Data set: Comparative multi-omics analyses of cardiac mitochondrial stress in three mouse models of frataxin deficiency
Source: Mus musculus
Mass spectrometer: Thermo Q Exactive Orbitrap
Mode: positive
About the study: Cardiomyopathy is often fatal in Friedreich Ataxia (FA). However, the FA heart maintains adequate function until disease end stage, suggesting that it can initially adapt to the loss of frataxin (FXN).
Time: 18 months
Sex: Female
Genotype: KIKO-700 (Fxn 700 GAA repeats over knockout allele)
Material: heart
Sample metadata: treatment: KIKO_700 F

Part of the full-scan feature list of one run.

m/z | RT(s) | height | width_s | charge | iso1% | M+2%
157.097 | 198 | 4.1e4 | 134 | - | - | -
94.065 | 198 | 2.7e4 | 33 | - | - | -
190.107 | 200 | 7.0e4 | 47 | - | - | -
272.185 | 200 | 3.1e4 | 59 | - | - | -
338.051 | 201 | 2.8e5 | 35 | - | - | -
124.052 | 204 | 2.6e5 | 12 | - | - | -
211.119 | 204 | 3.9e4 | 28 | - | - | -
140.071 | 204 | 3.6e4 | 103 | - | - | -
382.015 | 204 | 3.1e4 | 27 | - | - | -
123.052 | 205 | 2.8e5 | 25 | - | - | -
239.149 | 206 | 2.7e4 | 26 | - | - | -
164.082 | 207 | 3.7e5 | 21 | 1 | 11 | -
123.051 | 207 | 2.9e5 | 25 | - | - | -
119.060 | 207 | 1.7e5 | 25 | - | - | -
123.061 | 207 | 1.3e5 | 18 | - | - | -
360.033 | 207 | 5.3e4 | 31 | - | - | -
114.062 | 207 | 4.9e4 | 38 | - | - | -
272.258 | 207 | 3.1e4 | 27 | - | - | -
200.008 | 207 | 3.0e4 | 35 | - | - | -
156.113 | 207 | 2.9e4 | 51 | - | - | -
198.011 | 209 | 7.5e4 | 39 | - | - | -
196.993 | 209 | 5.9e4 | 147 | - | - | -
339.055 | 209 | 5.3e4 | 33 | - | - | -
146.075 | 209 | 3.2e4 | 9 | - | - | -
279.032 | 209 | 2.8e4 | 22 | - | - | -
551.632 | 209 | 2.8e4 | 34 | - | - | -
123.060 | 210 | 2.7e5 | 25 | 1 | 17 | 40
120.066 | 210 | 7.0e4 | 13 | - | - | -
74.071 | 210 | 5.2e4 | 69 | - | - | -
550.629 | 210 | 4.7e4 | 98 | - | - | -
123.047 | 210 | 4.1e4 | 18 | - | - | -
190.050 | 210 | 4.0e4 | 87 | - | - | -
145.134 | 210 | 3.3e4 | 80 | - | - | -
151.050 | 210 | 3.1e4 | 37 | - | - | -
204.087 | 210 | 3.0e4 | 37 | - | - | -
282.168 | 210 | 2.8e4 | 50 | - | - | -
263.054 | 211 | 3.5e4 | 22 | - | - | -
124.052 | 213 | 3.2e5 | 14 | - | - | -
79.041 | 213 | 5.4e4 | 25 | - | - | -
146.086 | 213 | 3.0e4 | 22 | - | - | -
393.297 | 214 | 7.7e4 | 34 | - | - | -
184.003 | 214 | 3.2e4 | 131 | - | - | -
760.220 | 214 | 2.9e4 | 165 | - | - | -
130.123 | 214 | 2.8e4 | 164 | - | - | -
172.040 | 215 | 9.1e4 | 26 | - | - | -
154.069 | 215 | 4.2e4 | 24 | - | - | -
146.075 | 215 | 3.9e4 | 22 | - | - | -
159.085 | 215 | 3.5e4 | 21 | - | - | -
220.064 | 217 | 4.8e4 | 32 | - | - | -
150.078 | 217 | 3.9e4 | 57 | - | - | -
123.941 | 217 | 2.8e4 | 146 | - | - | -
177.066 | 218 | 1.2e5 | 28 | - | - | -
202.180 | 218 | 8.9e4 | 26 | - | - | -
108.068 | 218 | 3.6e4 | 179 | - | - | -
284.185 | 218 | 2.9e4 | 53 | - | - | -
150.058 | 219 | 1.5e5 | 24 | - | - | -
154.086 | 219 | 6.5e4 | 24 | - | - | -
222.097 | 219 | 4.3e4 | 26 | - | - | -
136.039 | 219 | 3.0e4 | 53 | - | - | -
175.048 | 221 | 8.5e4 | 25 | - | - | -
169.097 | 221 | 3.7e4 | 182 | - | - | -
144.138 | 221 | 3.5e4 | 202 | - | - | -
154.050 | 222 | 1.3e5 | 30 | - | - | -
192.175 | 222 | 4.7e4 | 22 | - | - | -
114.062 | 222 | 4.2e4 | 22 | - | - | -
323.038 | 223 | 3.4e4 | 26 | - | - | -
96.044 | 226 | 2.3e5 | 24 | - | - | -
167.093 | 226 | 1.5e5 | 27 | - | - | -
154.097 | 226 | 7.4e4 | 29 | - | - | -
156.102 | 226 | 3.1e4 | 44 | - | - | -
133.076 | 226 | 2.9e4 | 65 | - | - | -
136.048 | 227 | 1.2e5 | 82 | - | - | -
114.062 | 227 | 4.5e4 | 52 | - | - | -
208.118 | 230 | 4.4e4 | 30 | - | - | -
402.233 | 231 | 4.1e4 | 44 | - | - | -
124.052 | 231 | 3.8e4 | 27 | - | - | -
148.097 | 234 | 1.3e5 | 25 | - | - | -
268.998 | 235 | 1.8e5 | 20 | - | - | -
150.091 | 235 | 1.2e5 | 27 | - | - | -
351.001 | 235 | 5.2e4 | 31 | - | - | -
222.116 | 235 | 4.7e4 | 27 | - | - | -
126.128 | 235 | 4.7e4 | 27 | - | - | -
152.022 | 235 | 4.0e4 | 21 | - | - | -
284.972 | 237 | 4.8e4 | 42 | - | - | -
193.109 | 242 | 4.1e4 | 24 | - | - | -
178.159 | 245 | 4.9e4 | 21 | - | - | -
164.092 | 246 | 1.8e5 | 23 | 1 | 7 | -
222.185 | 247 | 6.5e4 | 33 | - | - | -
140.082 | 250 | 8.2e4 | 32 | - | - | -
81.046 | 251 | 3.8e4 | 9 | - | - | -
188.092 | 257 | 8.2e4 | 28 | - | - | -
81.047 | 258 | 3.2e4 | 17 | - | - | -
271.166 | 258 | 2.9e4 | 96 | - | - | -
188.143 | 261 | 2.8e4 | 31 | - | - | -
206.102 | 262 | 4.8e4 | 29 | - | - | -
104.992 | 263 | 2.8e5 | 115 | - | - | -
186.995 | 263 | 1.8e5 | 24 | - | - | -
146.019 | 263 | 1.4e5 | 118 | - | - | -
258.170 | 263 | 1.1e5 | 43 | 1 | 16 | -
358.207 | 263 | 6.7e4 | 32 | - | - | -
